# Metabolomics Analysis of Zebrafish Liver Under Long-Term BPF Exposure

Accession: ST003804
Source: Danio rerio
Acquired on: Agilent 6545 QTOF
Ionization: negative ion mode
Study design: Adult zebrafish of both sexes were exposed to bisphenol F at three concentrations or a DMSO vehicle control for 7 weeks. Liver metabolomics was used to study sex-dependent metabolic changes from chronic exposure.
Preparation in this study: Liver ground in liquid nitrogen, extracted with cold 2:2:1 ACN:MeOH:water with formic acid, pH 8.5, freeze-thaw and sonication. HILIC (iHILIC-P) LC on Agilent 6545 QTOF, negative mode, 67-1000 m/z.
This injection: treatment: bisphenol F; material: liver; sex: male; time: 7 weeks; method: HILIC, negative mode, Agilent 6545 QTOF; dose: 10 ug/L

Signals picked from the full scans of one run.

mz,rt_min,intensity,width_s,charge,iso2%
196.0,3.03,7.0e2,15,-,-
143.1,3.03,5.6e2,16,-,-
157.1,3.07,5.9e2,14,-,-
208.9,3.07,5.1e2,65,-,-
485.1,3.07,3.1e2,20,-,-
97.0,3.10,6.4e2,100,-,-
239.1,3.10,3.1e2,8,-,-
89.0,3.12,2.1e3,9,-,-
194.9,3.12,1.8e3,98,-,-
143.1,3.15,5.6e2,7,-,-
218.1,3.17,2.0e3,24,-,-
89.0,3.18,2.5e3,10,-,-
111.0,3.18,1.5e3,11,-,-
237.1,3.18,7.0e2,112,-,-
143.1,3.22,6.2e2,8,-,-
375.1,3.23,6.1e2,20,-,-
392.1,3.28,4.6e2,22,-,-
177.0,3.31,6.8e2,23,-,-
143.1,3.31,5.2e2,11,-,-
160.1,3.33,4.2e2,24,-,-
351.0,3.33,3.2e2,8,-,-
135.0,3.36,4.6e2,9,-,-
73.0,3.36,3.6e2,10,-,-
272.9,3.38,5.0e2,128,-,-
101.1,3.38,4.5e2,33,-,-
127.0,3.38,3.7e2,16,-,-
157.1,3.41,5.4e2,21,-,-
145.0,3.43,6.9e2,28,-,-
85.0,3.43,3.1e2,9,-,-
143.1,3.50,4.8e2,12,-,-
87.0,3.51,5.3e2,20,-,-
115.1,3.53,7.6e2,59,-,-
166.1,3.56,2.9e3,176,-,-
81.0,3.56,3.6e2,17,-,-
326.0,3.60,5.7e2,25,-,-
87.0,3.60,4.4e2,18,-,-
152.0,3.61,1.0e4,27,-,-
154.0,3.61,5.0e2,24,-,-
157.1,3.65,4.6e2,12,-,-
153.0,3.66,4.7e2,29,-,-
336.9,3.70,7.1e2,87,-,-
143.1,3.75,4.5e2,15,-,-
344.0,3.75,3.6e2,14,-,-
123.9,3.75,3.0e2,17,-,-
101.1,3.76,4.2e2,32,-,-
227.0,3.83,1.3e3,21,-,-
99.0,3.83,9.5e2,20,-,-
101.0,3.85,3.7e2,57,-,-
85.0,3.85,3.1e2,7,-,-
129.0,3.86,1.1e3,27,-,-
164.1,3.90,6.2e2,15,-,-
229.0,3.90,5.7e2,20,-,-
111.0,3.90,4.3e2,18,-,-
173.0,3.91,7.6e2,21,-,-
254.0,3.91,4.6e2,22,-,-
184.1,3.91,3.2e2,20,-,-
143.1,3.94,4.1e2,16,-,-
85.0,3.94,3.7e2,10,-,-
87.0,3.96,4.0e2,19,-,-
232.9,3.96,3.7e2,39,-,-
343.1,3.98,3.8e2,37,-,-
157.1,4.01,3.4e2,4,-,-
116.1,4.03,7.5e2,11,-,-
173.0,4.03,3.4e2,24,-,-
169.1,4.04,1.2e3,30,-,-
178.1,4.08,1.6e3,9,-,-
267.1,4.13,2.8e3,10,1,-
130.1,4.13,1.6e3,10,-,-
135.0,4.14,1.8e3,10,-,-
160.1,4.18,6.4e2,12,-,-
202.1,4.18,4.2e2,9,-,-
158.1,4.19,5.3e2,10,-,-
144.1,4.19,3.5e2,7,-,-
184.1,4.19,3.3e2,10,-,-
264.1,4.21,3.3e2,7,-,-
320.1,4.31,7.5e2,13,-,-
157.1,4.33,3.4e2,16,-,-
208.9,4.33,3.4e2,18,-,-
560.9,4.36,3.6e2,129,-,-
272.9,4.36,3.5e2,39,-,-
174.0,4.39,3.3e2,7,-,-
256.1,4.41,4.6e2,39,-,-
517.0,4.46,4.0e2,4,-,-
343.1,4.48,2.4e3,7,1,-
91.0,4.48,2.1e3,21,-,-
308.1,4.48,4.7e2,4,-,-
80.0,4.49,5.0e2,19,-,-
125.0,4.51,1.6e4,22,1,4
128.0,4.51,5.8e3,7,-,-
299.0,4.51,1.3e3,21,-,-
302.0,4.51,1.2e3,7,-,-
151.0,4.51,6.1e2,11,-,-
196.1,4.53,1.5e3,7,-,-
144.0,4.53,5.7e2,4,-,-
189.0,4.54,3.7e3,6,-,-
146.0,4.54,1.7e3,6,-,-
138.0,4.54,1.3e3,6,-,-
179.1,4.56,2.7e3,7,-,-
150.0,4.56,1.3e3,7,-,-
306.1,4.56,5.0e2,5,-,-
187.1,4.56,4.0e2,5,-,-
148.0,4.59,6.9e2,6,-,-
162.1,4.59,4.9e2,5,-,-
157.1,4.59,3.2e2,6,-,-
78.9,4.66,3.7e3,7,-,-
252.9,4.66,2.1e3,7,-,-
137.0,4.66,4.9e2,6,-,-
140.9,4.66,4.2e2,5,-,-
87.0,4.66,3.8e2,8,-,-
101.1,4.66,3.5e2,53,-,-
75.0,4.66,3.2e2,14,-,-
80.9,4.67,4.0e3,7,-,-
254.9,4.67,2.0e3,7,-,-
171.0,4.67,1.1e3,17,-,-
270.9,4.67,6.0e2,7,-,-
143.1,4.67,4.8e2,18,-,-
332.9,4.67,4.7e2,5,-,-
330.9,4.67,4.5e2,5,-,-
143.1,4.69,4.1e2,7,-,-
87.0,4.71,3.8e2,26,-,-
173.0,4.76,4.4e3,17,1,9
154.9,4.76,8.8e2,16,-,-
336.9,4.76,5.1e2,16,-,-
157.1,4.76,4.3e2,19,-,-
171.1,4.77,4.5e2,9,-,-
115.1,4.77,4.1e2,6,-,-
311.2,4.77,4.1e2,6,-,-
293.2,4.77,4.1e2,21,-,-
310.9,4.79,3.1e2,6,-,-
138.0,4.79,3.0e2,7,-,-
171.1,4.82,2.0e3,9,-,-
173.1,4.82,3.5e2,10,-,-
210.9,4.87,3.0e3,11,1,-
288.9,4.87,5.2e2,9,-,-
208.9,4.89,7.3e3,11,1,-
97.0,4.89,3.9e3,8,-,-
99.0,4.89,1.3e3,8,-,-
286.9,4.89,9.1e2,12,-,-
123.9,4.89,6.1e2,18,-,-
246.1,4.89,5.7e2,9,-,-
125.9,4.89,5.2e2,17,-,-
348.9,4.89,5.1e2,10,-,-
227.0,4.91,1.2e3,14,-,-
346.9,4.91,6.0e2,11,-,-
131.0,4.91,4.7e2,8,-,-
132.0,4.91,4.5e2,5,-,-
116.1,4.92,7.5e2,9,-,-
229.0,4.94,4.1e2,17,-,-
157.1,4.96,3.4e2,23,-,-
114.1,5.01,1.8e3,7,-,-
135.0,5.01,1.2e3,10,-,-
282.1,5.02,7.3e2,9,-,-
138.0,5.07,1.8e3,7,-,-
312.0,5.07,5.3e2,6,-,-
81.0,5.11,4.5e2,40,-,-
336.9,5.11,4.1e2,38,-,-
293.0,5.11,4.0e2,26,-,-
173.0,5.14,3.7e3,34,1,-
310.1,5.14,3.1e2,5,-,-
157.1,5.16,3.8e2,30,-,-
311.2,5.17,3.7e2,25,-,-
179.1,5.19,7.9e2,8,-,-
325.2,5.21,3.0e2,13,-,-
173.0,5.24,6.5e3,34,-,-
115.1,5.24,4.9e2,17,-,-
184.1,5.24,4.7e2,96,-,-
339.9,5.25,5.6e2,165,-,-
140.1,5.25,3.9e2,77,-,-
165.0,5.27,9.2e2,12,-,-
310.9,5.27,4.5e2,36,-,-
229.1,5.27,3.3e2,12,-,-
154.9,5.29,1.3e3,34,-,-
174.0,5.29,7.7e2,34,-,-
105.9,5.29,3.1e2,13,-,-
232.9,5.30,1.1e3,32,-,-
175.0,5.32,5.7e2,56,-,-
354.0,5.32,4.4e2,7,-,-
280.1,5.34,9.4e2,7,-,-
180.1,5.34,9.0e2,9,-,-
169.1,5.34,4.4e2,48,-,-
157.1,5.34,4.1e2,32,-,-
239.0,5.35,3.5e2,5,-,-
135.0,5.37,8.7e3,9,1,-
309.0,5.37,7.8e2,9,-,-
252.1,5.37,4.0e2,6,-,-
87.0,5.37,3.3e2,8,-,-
95.0,5.42,1.3e4,132,-,-
167.0,5.45,1.1e3,7,-,-
342.0,5.45,5.3e2,5,-,-
168.1,5.47,9.6e2,6,-,-
154.0,5.49,8.0e2,11,-,-
77.0,5.50,7.7e2,133,-,-
403.0,5.54,1.0e3,9,-,-
171.0,5.54,5.2e2,10,-,-
102.1,5.54,4.7e2,10,-,-
99.0,5.55,1.1e3,11,-,-
377.0,5.55,6.9e2,8,-,-
203.1,5.57,5.3e4,10,1,1
395.1,5.57,5.2e2,9,-,-
383.1,5.62,8.0e2,7,-,-
